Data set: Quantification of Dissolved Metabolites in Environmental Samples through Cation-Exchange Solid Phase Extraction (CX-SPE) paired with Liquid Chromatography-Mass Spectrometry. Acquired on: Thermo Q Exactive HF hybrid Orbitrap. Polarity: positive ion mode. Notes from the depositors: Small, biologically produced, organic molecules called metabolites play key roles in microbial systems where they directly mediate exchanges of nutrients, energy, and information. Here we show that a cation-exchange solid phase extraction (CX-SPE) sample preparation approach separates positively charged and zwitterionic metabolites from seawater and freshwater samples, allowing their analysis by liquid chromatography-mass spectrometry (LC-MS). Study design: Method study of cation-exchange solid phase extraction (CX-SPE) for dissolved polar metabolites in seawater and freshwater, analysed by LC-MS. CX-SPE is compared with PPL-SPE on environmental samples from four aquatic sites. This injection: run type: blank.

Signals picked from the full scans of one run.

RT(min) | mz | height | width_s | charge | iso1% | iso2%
14.31 | 164.136 | 1.3e4 | 10 | - | - | -
14.32 | 284.921 | 3.4e4 | 12 | - | - | -
14.32 | 326.905 | 3.0e4 | 16 | - | - | -
14.32 | 248.961 | 2.0e4 | 15 | - | - | -
14.34 | 254.980 | 1.9e4 | 43 | - | - | -
14.36 | 286.957 | 5.1e4 | 16 | - | - | -
14.36 | 388.896 | 4.9e4 | 17 | - | - | -
14.36 | 309.973 | 3.9e4 | 14 | - | - | -
14.36 | 364.935 | 2.9e4 | 14 | - | - | -
14.36 | 448.959 | 2.7e4 | 7 | - | - | -
14.36 | 414.930 | 2.0e4 | 13 | - | - | -
14.36 | 414.903 | 1.7e4 | 14 | - | - | -
14.36 | 306.920 | 1.7e4 | 12 | - | - | -
14.36 | 578.002 | 1.4e4 | 13 | - | - | -
14.36 | 190.108 | 1.3e4 | 11 | - | - | -
14.36 | 393.291 | 1.2e4 | 7 | - | - | -
14.37 | 366.914 | 7.1e4 | 17 | - | - | -
14.37 | 304.923 | 4.8e4 | 14 | - | - | -
14.37 | 374.911 | 4.6e4 | 14 | - | - | -
14.37 | 262.939 | 3.9e4 | 13 | - | - | -
14.37 | 480.035 | 2.5e4 | 14 | - | - | -
14.37 | 352.929 | 2.2e4 | 14 | - | - | -
14.37 | 465.985 | 1.8e4 | 7 | - | - | -
14.37 | 276.962 | 1.8e4 | 46 | - | - | -
14.37 | 324.913 | 1.7e4 | 14 | - | - | -
14.37 | 73.065 | 1.2e4 | 18 | - | - | -
14.39 | 92.071 | 3.3e4 | 362 | - | - | -
14.39 | 436.912 | 1.7e4 | 12 | - | - | -
14.39 | 174.113 | 1.2e4 | 27 | - | - | -
14.42 | 137.071 | 1.4e4 | 34 | - | - | -
14.42 | 151.050 | 1.2e4 | 50 | - | - | -
14.44 | 397.974 | 1.2e4 | 11 | - | - | -
14.47 | 239.149 | 1.3e4 | 52 | - | - | -
14.50 | 380.923 | 2.6e4 | 11 | - | - | -
14.50 | 358.942 | 2.6e4 | 11 | - | - | -
14.50 | 322.868 | 1.2e4 | 16 | - | - | -
14.54 | 275.278 | 1.3e4 | 39 | - | - | -
14.55 | 147.984 | 1.2e4 | 11 | - | - | -
14.57 | 380.901 | 1.2e4 | 11 | - | - | -
14.57 | 222.113 | 1.2e4 | 9 | - | - | -
